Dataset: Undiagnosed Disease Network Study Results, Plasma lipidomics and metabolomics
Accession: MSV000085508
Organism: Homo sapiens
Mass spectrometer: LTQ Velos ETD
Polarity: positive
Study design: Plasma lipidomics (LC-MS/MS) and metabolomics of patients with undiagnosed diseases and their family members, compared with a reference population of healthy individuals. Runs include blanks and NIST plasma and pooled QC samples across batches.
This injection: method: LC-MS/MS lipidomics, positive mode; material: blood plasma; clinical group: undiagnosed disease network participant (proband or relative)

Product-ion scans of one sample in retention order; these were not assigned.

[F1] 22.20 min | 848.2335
149.0450 (8), 163.0603 (8), 184.0734 (100), 221.0847 (7), 237.0796 (98), 281.0514 (12), 299.0622 (9), 311.0978 (6), 341.0182 (6), 355.0703 (29), 359.0287 (5), 415.0372 (7), 664.5098 (36), 665.5132 (14)

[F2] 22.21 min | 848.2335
183.9444 (29), 206.9496 (8), 236.9521 (100), 280.9577 (5), 310.9937 (17), 354.9380 (34), 370.9937 (11), 384.9772 (5), 429.0059 (7), 459.0814 (5), 503.1234 (12), 576.9291 (5), 611.2714 (4), 664.4030 (75), 665.4230 (35), 788.4489 (27), 789.5153 (9), 799.1497 (8), 815.0248 (9)

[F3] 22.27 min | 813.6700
184.0560 (100), 185.0463 (24), 186.0396 (10), 794.6590 (10), 795.6528 (30)

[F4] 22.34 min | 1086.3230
265.1056 (5), 266.9171 (18), 267.9350 (7), 281.0550 (30), 282.1307 (21), 284.9374 (6), 299.1006 (7), 326.0728 (6), 341.0963 (9), 355.0853 (100), 356.1089 (60), 359.0082 (6), 370.9064 (6), 372.0024 (17), 409.2283 (7), 415.1417 (13), 428.9415 (40), 430.1512 (48), 445.2593 (23), 446.0250 (11), 503.1143 (40), 504.0973 (24), 520.1595 (7), 533.3510 (7), 577.0891 (8), 631.5951 (6), 711.4788 (8), 861.6831 (7), 956.9199 (8), 998.8177 (11), 1021.7087 (5), 1035.8389 (6), 1037.4166 (23), 1038.2521 (82), 1052.2766 (28), 1068.9894 (6)

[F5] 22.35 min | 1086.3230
248.9149 (5), 266.9700 (7), 268.8583 (6), 281.0290 (37), 340.9190 (26), 355.0097 (98), 359.1163 (6), 371.0762 (13), 415.0210 (9), 429.0380 (67), 445.0640 (17), 503.0196 (42), 577.1185 (14), 963.0834 (4), 1001.5613 (7), 1020.9673 (5), 1028.5171 (5), 1036.8363 (100), 1051.0797 (24), 1067.8732 (6)

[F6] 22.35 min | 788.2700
184.0735 (100), 185.0772 (13), 186.0779 (5), 237.0797 (15)

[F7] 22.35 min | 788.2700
184.0085 (100), 185.0364 (10), 185.9904 (6), 206.9982 (5), 237.0158 (63), 311.0397 (8), 355.0035 (6), 371.0635 (7), 769.6069 (14)

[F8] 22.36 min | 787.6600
184.0133 (100), 184.9936 (17), 186.0049 (8), 236.9642 (14), 769.5828 (16)

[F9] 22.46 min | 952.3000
237.0785 (21), 607.0778 (4), 681.0986 (10), 902.3658 (15), 903.1788 (100)

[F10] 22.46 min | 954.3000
163.0605 (4), 223.0640 (6), 237.0795 (100), 238.0802 (25), 239.0760 (19), 311.0983 (5)

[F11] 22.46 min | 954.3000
236.9923 (15), 237.9782 (5), 683.0638 (7), 904.2623 (21), 905.1167 (100)

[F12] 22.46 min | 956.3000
163.0604 (5), 223.0638 (5), 237.0795 (100), 238.0802 (43), 239.0761 (47), 240.0768 (9), 311.0977 (5)

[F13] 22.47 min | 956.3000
237.0863 (11), 238.1239 (5), 239.0782 (5), 685.1606 (6), 905.5781 (7), 906.4250 (27), 907.2211 (100)

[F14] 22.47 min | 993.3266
265.0934 (6), 293.3612 (5), 330.2779 (18), 344.1237 (5), 425.3453 (7), 641.1116 (8), 647.4116 (11), 657.5035 (6), 667.5626 (10), 708.3575 (8), 721.7538 (10), 738.4265 (17), 747.5324 (10), 766.3546 (6), 777.6639 (7), 835.3601 (23), 853.5403 (7), 856.4860 (6), 857.5927 (6), 862.7329 (10), 863.5940 (5), 873.4987 (6), 899.7520 (11), 908.6663 (7), 925.7513 (28), 930.0862 (11), 931.9299 (20), 933.6545 (13), 934.5998 (18), 955.7624 (17), 956.5161 (25), 957.6812 (9), 963.5383 (9), 974.7239 (35), 975.7313 (100), 976.5976 (38)

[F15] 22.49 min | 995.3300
313.1006 (16), 375.0883 (6), 377.4035 (50), 589.4150 (21), 682.3672 (41), 726.5332 (7), 797.4703 (19), 805.4153 (21), 848.6320 (100), 876.8194 (32), 879.2708 (18), 934.1784 (17), 935.5547 (50), 977.2914 (47)

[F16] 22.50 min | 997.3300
237.2464 (18), 356.0303 (23), 410.2869 (12), 527.2797 (39), 541.3499 (6), 570.4344 (18), 716.5797 (14), 734.5864 (27), 745.6202 (31), 747.6887 (24), 796.7512 (28), 807.6929 (64), 810.7968 (25), 836.5690 (42), 837.2012 (15), 850.9236 (12), 859.0768 (8), 863.4476 (16), 874.4249 (19), 895.4343 (53), 912.9230 (62), 922.6852 (13), 934.8002 (34), 935.4324 (6), 936.4352 (10), 937.8851 (26), 939.5505 (100), 947.1428 (20), 979.1466 (32)

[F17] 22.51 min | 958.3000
236.9876 (8), 237.9841 (5), 238.9833 (8), 685.1312 (4), 907.5592 (10), 908.4324 (37), 909.1443 (100)

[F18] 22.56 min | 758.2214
147.0657 (17), 149.0449 (61), 167.0555 (8), 207.0324 (10), 221.0845 (48), 223.0638 (4), 225.0430 (28), 239.0952 (16), 266.9987 (6), 281.0512 (100), 285.0097 (13), 299.0617 (67), 326.9659 (11), 341.0177 (67), 344.9764 (15), 355.0702 (46), 359.0287 (48), 400.9854 (6), 415.0369 (60), 429.0886 (19), 475.0040 (7), 503.1075 (5)

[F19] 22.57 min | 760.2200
147.0657 (23), 149.0449 (89), 150.0441 (13), 151.0416 (14), 167.0554 (14), 184.0735 (9), 207.0324 (11), 221.0844 (58), 222.0851 (13), 223.0802 (17), 225.0432 (33), 239.0951 (19), 281.0512 (100), 282.0518 (39), 283.0486 (40), 285.0096 (13), 299.0619 (74), 300.0620 (28), 301.0591 (35), 341.0179 (56), 342.0185 (29), 343.0153 (48), 344.9768 (12), 346.9734 (9), 355.0699 (38), 356.0706 (20), 357.0677 (33), 359.0288 (44), 360.0290 (22), 361.0262 (34), 415.0369 (31), 416.0371 (27), 417.0350 (52), 429.0894 (11), 430.0905 (10), 431.0874 (15)

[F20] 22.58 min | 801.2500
184.0383 (100), 185.0127 (14), 782.6500 (21)

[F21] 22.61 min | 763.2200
146.9819 (22), 147.0658 (27), 149.0450 (100), 150.0442 (27), 151.0417 (47), 184.0734 (86), 221.0846 (44), 222.0851 (25), 223.0810 (42), 225.0431 (29), 227.0397 (27), 281.0514 (55), 282.0517 (62), 283.0486 (86), 284.0491 (44), 285.0459 (20), 299.0623 (39), 300.0626 (44), 301.0594 (64), 302.0596 (39), 341.0178 (20), 342.0185 (31), 343.0159 (60), 344.0162 (51), 345.0135 (26), 357.0681 (38), 358.0688 (31), 360.0311 (24), 361.0266 (47), 362.0268 (36), 417.0358 (41), 418.0354 (44), 419.0332 (31), 420.0343 (20), 638.5851 (92), 639.5896 (27)

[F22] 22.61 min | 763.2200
183.9985 (12), 280.9677 (53), 281.9727 (61), 282.9561 (100), 283.9715 (57), 284.9710 (28), 285.9699 (10), 298.9858 (11), 299.9315 (11), 300.9376 (19), 302.0144 (12), 303.0251 (7), 341.9771 (8), 342.9493 (20), 343.9471 (12), 344.9162 (8), 356.0307 (8), 356.9773 (15), 357.9996 (14), 358.9671 (10), 416.9346 (8), 418.0092 (9), 418.9265 (8), 428.9987 (7), 430.0051 (18), 431.0027 (42), 431.9769 (47), 432.9763 (36), 433.9788 (21), 504.0304 (21), 505.0175 (60), 506.0191 (93), 506.9994 (77), 507.9905 (58), 638.5132 (86), 639.4864 (30)

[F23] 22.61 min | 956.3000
237.0738 (10), 238.0546 (5), 239.0310 (6), 685.2304 (5), 703.5349 (6), 906.3383 (19), 907.2040 (100)

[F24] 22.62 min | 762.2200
147.0656 (25), 149.0449 (100), 150.0442 (24), 151.0415 (34), 184.0732 (52), 221.0845 (50), 222.0853 (26), 223.0808 (40), 225.0434 (40), 227.0401 (22), 239.0947 (17), 281.0512 (75), 282.0517 (50), 283.0485 (96), 284.0489 (29), 299.0621 (50), 300.0620 (42), 301.0594 (69), 302.0591 (18), 341.0178 (31), 342.0168 (31), 343.0157 (78), 344.0162 (32), 345.0119 (23), 355.0715 (19), 357.0679 (48), 359.0319 (28), 360.0300 (22), 361.0255 (56), 362.0270 (19), 363.0248 (17), 416.0367 (22), 417.0352 (68), 418.0348 (34), 419.0339 (31), 431.0859 (18)

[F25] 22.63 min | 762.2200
183.9563 (9), 223.0184 (5), 281.0407 (59), 282.0797 (46), 283.0561 (100), 284.0941 (29), 285.0768 (11), 299.1358 (14), 300.2515 (8), 301.0693 (18), 302.0685 (7), 302.9315 (4), 341.0185 (7), 342.1433 (5), 343.0859 (18), 344.1087 (8), 345.0704 (5), 355.1229 (4), 356.1299 (10), 357.1710 (14), 358.1525 (8), 415.1117 (4), 417.0004 (13), 418.0417 (4), 419.1662 (6), 429.0240 (15), 430.1545 (16), 431.1326 (54), 432.0324 (26), 433.0621 (27), 502.9591 (10), 504.1051 (19), 505.0681 (75), 506.0806 (54), 507.0643 (81), 638.6953 (27)

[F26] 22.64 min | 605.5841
299.2051 (85), 346.3161 (72), 569.5046 (5), 570.4943 (100), 587.8040 (9), 588.5344 (87)

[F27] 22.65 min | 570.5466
121.0252 (4), 123.0109 (7), 135.0555 (10), 137.1025 (4), 149.0597 (8), 151.1013 (5), 158.2046 (5), 163.1146 (4), 207.1083 (5), 225.1610 (49), 254.2970 (30), 271.3356 (11), 272.3182 (100), 299.2315 (45), 328.3483 (17), 496.5196 (8), 553.3246 (7)

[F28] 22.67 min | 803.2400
184.0002 (27), 414.2068 (10), 661.4561 (11), 662.4567 (6), 679.4989 (8), 759.4609 (100), 760.4606 (41)

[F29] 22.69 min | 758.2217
147.0657 (18), 149.0450 (69), 167.0553 (8), 207.0324 (11), 221.0847 (48), 225.0432 (29), 239.0953 (16), 266.9990 (6), 281.0515 (100), 285.0098 (12), 299.0621 (67), 326.9657 (9), 341.0180 (73), 344.9766 (13), 355.0703 (50), 359.0291 (55), 400.9854 (4), 415.0373 (60), 429.0892 (21), 475.0052 (8), 503.1078 (4)

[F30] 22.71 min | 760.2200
147.0657 (21), 149.0448 (83), 150.0440 (8), 151.0413 (8), 167.0554 (9), 184.0733 (19), 207.0314 (9), 221.0845 (48), 222.0868 (14), 223.0793 (12), 225.0435 (28), 226.0439 (8), 227.0399 (10), 239.0951 (16), 281.0515 (100), 282.0517 (39), 283.0486 (45), 299.0623 (73), 300.0620 (25), 301.0589 (37), 341.0180 (45), 342.0181 (27), 343.0161 (38), 355.0701 (46), 356.0703 (21), 357.0677 (37), 359.0291 (36), 360.0291 (19), 361.0270 (28), 415.0368 (37), 416.0374 (30), 417.0351 (51), 429.0897 (20), 430.0911 (15), 431.0866 (26), 505.1067 (13)

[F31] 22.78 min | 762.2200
146.9818 (15), 149.0447 (14), 151.0417 (5), 184.0733 (44), 221.0841 (8), 223.0806 (4), 281.0515 (10), 282.0518 (7), 283.0485 (13), 294.3158 (12), 299.0610 (7), 300.0616 (6), 301.0595 (9), 341.0173 (5), 342.0186 (5), 343.0155 (9), 357.0674 (6), 361.0258 (8), 417.0345 (8), 419.0332 (5), 638.5847 (100)

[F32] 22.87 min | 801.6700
183.9922 (100), 184.9887 (23), 185.9963 (5), 782.5566 (10), 783.5948 (20)

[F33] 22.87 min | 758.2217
147.0657 (18), 149.0449 (65), 167.0555 (8), 184.0734 (66), 207.0322 (9), 221.0845 (51), 225.0431 (29), 239.0952 (16), 266.9992 (8), 281.0514 (100), 285.0099 (13), 299.0619 (66), 326.9664 (14), 341.0178 (73), 344.9767 (17), 355.0702 (44), 359.0288 (56), 400.9846 (5), 415.0371 (55), 429.0884 (15), 475.0032 (7)

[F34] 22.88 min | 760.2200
147.0655 (7), 149.0449 (23), 184.0734 (100), 185.0768 (5), 207.0316 (4), 221.0845 (17), 223.0798 (4), 225.0429 (10), 281.0514 (27), 282.0518 (8), 283.0485 (13), 299.0618 (21), 300.0625 (7), 301.0595 (9), 341.0180 (15), 342.0187 (7), 343.0153 (12), 355.0709 (10), 356.0705 (5), 357.0686 (9), 359.0295 (10), 360.0299 (5), 361.0267 (10), 415.0365 (10), 416.0365 (6), 417.0352 (13), 431.0877 (4)

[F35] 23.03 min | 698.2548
147.0657 (13), 149.0449 (48), 167.0556 (6), 207.0324 (20), 209.0117 (4), 221.0845 (100), 225.0430 (61), 239.0952 (32), 281.0513 (40), 295.1033 (34), 299.0618 (29), 355.0700 (9), 369.1221 (14)

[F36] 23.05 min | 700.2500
147.0658 (17), 149.0449 (60), 150.0437 (7), 151.0417 (7), 167.0555 (7), 207.0323 (23), 208.0324 (5), 209.0134 (5), 209.0290 (7), 221.0845 (100), 222.0855 (28), 223.0810 (33), 225.0431 (63), 226.0436 (14), 227.0395 (19), 239.0953 (34), 240.0962 (7), 241.0917 (9), 281.0512 (31), 282.0515 (12), 283.0487 (18), 295.1034 (28), 296.1043 (10), 297.1003 (16), 299.0620 (25), 300.0616 (9), 301.0589 (13), 355.0699 (4), 357.0687 (7), 369.1219 (10), 371.1205 (9)

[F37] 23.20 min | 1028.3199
163.0607 (5), 207.0687 (4), 223.0639 (8), 237.0794 (100), 238.0800 (22), 239.0758 (17), 311.0978 (6)

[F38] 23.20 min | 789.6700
183.9721 (100), 184.9636 (22), 186.0655 (5), 770.5283 (11), 771.5688 (17)

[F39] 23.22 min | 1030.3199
223.0641 (6), 237.0795 (100), 238.0799 (45), 239.0760 (44), 240.0773 (6)

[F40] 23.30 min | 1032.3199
163.0607 (6), 205.2058 (4), 223.0637 (8), 225.0575 (6), 237.0795 (100), 238.0802 (52), 239.0761 (76), 240.0770 (22), 241.0729 (7), 312.1017 (4)
